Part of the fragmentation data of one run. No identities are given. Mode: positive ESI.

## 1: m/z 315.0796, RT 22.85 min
70.0666	52
107.0823	25
109.1013	72
136.0317	15
138.0468	9
154.0118	13
172.0955	32
182.0401	252
182.8588	14
256.1150	10
257.0424	25
257.0714	139
298.1561	20
315.0759	999

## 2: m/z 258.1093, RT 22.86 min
44.0501	62
60.0804	70
71.0724	42
86.0968	111
104.1072	999
125.0003	179
184.0726	140

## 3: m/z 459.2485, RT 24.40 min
45.0450	999
109.0626	37
119.0853	547
122.0791	106
123.0431	45
135.0815	102
204.1180	59
214.1415	68
227.1238	66
228.1568	42
239.1217	34
346.9823	47
376.9612	73
379.2162	49
415.1972	60
459.2494	36

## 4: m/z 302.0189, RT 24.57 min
85.0881	155
88.0741	131
98.9763	109
102.0893	244
112.0995	999
113.1067	160
115.9795	156
140.0032	145
140.9487	96
155.0260	103
156.0896	286
158.9953	173
199.0158	430
212.0250	790
214.0393	218
243.0007	167
258.0319	282
284.2940	131

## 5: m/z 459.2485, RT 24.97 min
45.0455	999
59.0590	60
83.0076	85
119.0837	197
120.0858	66
135.0812	139
147.0785	50
177.1112	87
278.8142	76
281.1380	57
311.1351	38
391.9699	71
413.7981	37

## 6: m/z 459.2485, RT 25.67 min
45.0453	999
74.0975	183
89.0574	103
119.0825	44
123.0410	102
125.0952	62
133.0652	50
155.0671	64
198.1327	86
269.1268	33
278.9501	49
279.0010	77
352.1967	65
366.8101	39
442.8000	36

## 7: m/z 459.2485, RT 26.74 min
45.0457	999
59.0586	62
89.0575	74
119.0847	272
120.0896	58
135.0760	99
169.0851	41
211.0958	46
295.1755	59
313.1637	55
361.0177	43
367.2035	114
371.9016	98

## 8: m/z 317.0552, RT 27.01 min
69.0685	62
169.0528	106
211.0611	37
213.0455	363
243.0530	158
255.0489	26
271.0522	841
272.0521	36
280.0303	81
299.0392	249
317.0553	999

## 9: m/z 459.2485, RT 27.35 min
45.0454	999
59.0594	89
119.0865	141
361.0184	119
416.2138	45
422.9194	31

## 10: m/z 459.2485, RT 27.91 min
45.0456	999
119.0833	104
181.1580	56
186.0854	35
361.0233	152

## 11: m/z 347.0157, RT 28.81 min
112.0989	199
113.1069	563
156.0883	68
157.0393	100
159.9691	72
187.0515	126
195.0076	93
197.0336	102
199.0090	122
213.0290	372
214.0398	215
215.0451	321
241.0252	244
243.0024	87
259.0375	102
298.3059	77
303.0280	999
347.0163	355

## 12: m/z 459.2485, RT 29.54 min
45.0453	999
59.0589	75
119.0834	300
135.0810	104
367.8042	36
417.8469	49
440.8026	34

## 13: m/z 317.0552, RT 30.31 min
42.0329	23
57.0698	65
82.9456	34
127.0722	84
169.0528	54
190.0960	83
192.1310	87
213.0430	325
227.0548	33
243.0518	29
253.0722	47
255.0545	103
257.0326	80
270.8991	34
271.0476	576
271.7421	35
299.0415	242
317.0551	999

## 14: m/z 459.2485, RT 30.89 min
45.0451	999
59.0600	122
89.0577	70
91.0365	34
119.0869	30
197.0523	49
367.8025	116
441.0614	65
441.7979	72

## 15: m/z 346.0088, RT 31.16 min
101.0574	132
112.1001	999
113.1078	173
139.9999	111
168.0341	131
169.0047	95
171.0218	180
186.0416	136
187.0507	251
199.0132	289
212.0254	266
215.0437	101
229.9951	164
243.0013	134
258.0290	545
259.0298	172
302.0171	183
303.0246	203

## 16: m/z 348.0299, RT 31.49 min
45.0448	344
113.1065	999
114.1079	179
170.0392	297
188.0493	412
189.9660	217
212.0347	208
216.0524	294
230.0003	358
232.0609	526
241.0298	350
248.1452	324
258.0264	261
259.0074	594
260.0483	459
261.0261	372
286.0144	452
304.0421	853

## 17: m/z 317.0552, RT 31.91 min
45.0442	85
106.0872	75
147.1071	31
188.0324	70
213.0467	292
236.0981	44
243.0493	33
244.0585	37
256.1335	96
259.0779	62
271.0498	866
271.1035	61
272.0539	70
299.0424	80
299.2579	75
317.0559	999

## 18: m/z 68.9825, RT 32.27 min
51.0222	999

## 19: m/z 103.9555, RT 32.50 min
45.0583	709
58.0625	648
58.0846	47
60.0793	416
72.0823	999

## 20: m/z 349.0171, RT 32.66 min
155.0103	53
156.0188	66
157.0261	59
169.0270	55
171.0414	294
186.9986	235
189.0547	54
189.9630	156
199.0376	53
201.0152	131
202.0220	54
215.0310	999
233.0071	85
246.0123	61
259.0213	269
261.0359	496
305.0270	438
349.0153	359

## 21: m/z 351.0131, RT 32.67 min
101.9849	60
112.0968	59
129.9935	82
171.0214	88
173.0364	233
180.1292	58
188.9951	107
192.9618	64
203.0092	91
217.0260	999
235.0009	93
235.0396	56
248.0061	83
261.0163	165
263.0332	473
305.0240	56
307.0215	333
351.0094	254

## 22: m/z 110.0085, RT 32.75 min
41.9883	226
42.0336	233
68.9823	999

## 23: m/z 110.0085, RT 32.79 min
42.0343	183
68.9826	999

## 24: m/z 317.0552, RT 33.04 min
105.0686	53
158.0386	42
169.0505	27
179.0709	38
211.0708	75
213.0408	159
227.0643	52
243.0589	223
263.1339	43
271.0497	739
272.0550	52
299.0411	51
317.0537	999

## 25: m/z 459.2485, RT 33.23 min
45.0458	999
113.0960	143
119.0851	140
133.0647	82
165.0518	119
203.1390	65
253.0830	103
279.8195	57
288.1963	151
342.0132	95
379.2926	31
387.1076	36
407.1993	48
414.0175	69
440.7986	31
441.1650	125

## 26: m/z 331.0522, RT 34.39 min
57.0691	863
88.0740	416
97.0616	159
128.0011	807
163.0482	417
189.1649	361
227.0323	794
243.0629	265
251.0256	349
269.0428	999
286.3076	264
287.0495	407
287.2291	566

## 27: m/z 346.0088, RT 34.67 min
112.0996	772
113.1086	311
141.0105	316
143.0015	422
143.9731	310
153.0129	287
156.9818	338
186.0064	544
186.0435	326
187.0517	276
197.0388	288
213.0340	282
214.0607	999
215.0451	442
256.0103	260
258.0283	796
302.0370	354
303.0265	444

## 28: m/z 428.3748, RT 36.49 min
45.0451	999
59.0590	182
131.1046	203
223.0925	402
272.8837	301
309.2721	90
324.1504	171
338.8670	257
366.3294	412

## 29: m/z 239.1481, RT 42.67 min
45.0341	999
89.0603	388
209.1050	114

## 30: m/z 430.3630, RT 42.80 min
45.0455	999
170.0849	54
311.2885	117
342.0112	30

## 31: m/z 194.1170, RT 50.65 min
58.0653	865
59.0721	205
77.0366	114
135.0442	999
194.1134	511

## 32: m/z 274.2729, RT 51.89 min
42.0343	125
57.0713	127
62.0607	81
106.0850	111
131.0829	106
256.2630	85
274.2713	999

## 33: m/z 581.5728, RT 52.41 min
45.0448	407
87.0443	54
109.1003	45
125.0921	117
281.2930	305
282.2957	255
299.3034	268
300.3036	89
535.5072	86
536.5911	37
537.4857	39
537.5322	999
538.1948	46
538.4149	40
538.5341	116
538.5739	87
539.1343	71
563.5381	52

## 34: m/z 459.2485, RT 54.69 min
45.0453	999
60.0522	32
111.0807	46
119.0845	302
122.0522	54
129.0506	51
147.1138	53
183.0588	94
232.2132	48
269.1326	69
300.0940	112
442.0190	30
459.2468	66

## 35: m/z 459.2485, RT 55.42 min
44.0196	43
45.0459	999
45.0711	39
73.0283	103
74.0299	33
74.0939	98
115.0711	44
120.0897	31
123.0754	78
135.0784	164
147.0768	52
303.0599	62
415.2119	40
440.0742	33
459.2434	77

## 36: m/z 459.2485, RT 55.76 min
45.0453	999
81.0317	69
100.0491	115
101.1121	70
115.0865	67
119.0866	86
137.0598	46
151.1439	61
158.0897	30
197.0767	119
235.0464	37
253.1409	37
271.1122	39
311.1430	57
327.1364	106
371.2026	48
416.2083	31
439.0991	46

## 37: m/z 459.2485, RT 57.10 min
45.0453	999
60.0645	53
98.0716	62
100.1138	121
119.0860	102
137.0580	68
137.0947	60
147.0641	33
183.0623	40
204.0354	46
214.1429	33
233.1497	65
240.1674	50
281.1364	123
327.1595	45
424.3091	91
441.2498	67

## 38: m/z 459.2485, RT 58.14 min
45.0451	999
59.0608	69
98.0682	97
99.0452	91
119.0867	84
121.0482	96
123.0786	155
133.0844	70
135.0783	164
137.0565	85
173.0941	42
184.2154	67
197.0780	54
210.1551	89
261.2169	76
355.3411	82
367.2265	49
404.0464	41

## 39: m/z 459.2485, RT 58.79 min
45.0448	999
46.0480	102
55.0560	33
59.0594	61
69.0308	34
73.0277	42
86.1028	48
119.0865	271
120.0870	81
133.0842	105
191.9697	63
195.0968	63
403.2067	56
459.2489	41

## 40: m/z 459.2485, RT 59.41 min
45.0449	999
46.0429	112
109.0638	31
119.0861	319
120.0876	87
121.0515	54
135.0763	33
197.0582	67
239.0871	44
245.1344	122
281.1304	41
325.1626	36
441.2492	34
442.2953	31
459.2539	31

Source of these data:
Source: Homo sapiens
Mass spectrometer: 6545 Q-TOF LC/MS
Study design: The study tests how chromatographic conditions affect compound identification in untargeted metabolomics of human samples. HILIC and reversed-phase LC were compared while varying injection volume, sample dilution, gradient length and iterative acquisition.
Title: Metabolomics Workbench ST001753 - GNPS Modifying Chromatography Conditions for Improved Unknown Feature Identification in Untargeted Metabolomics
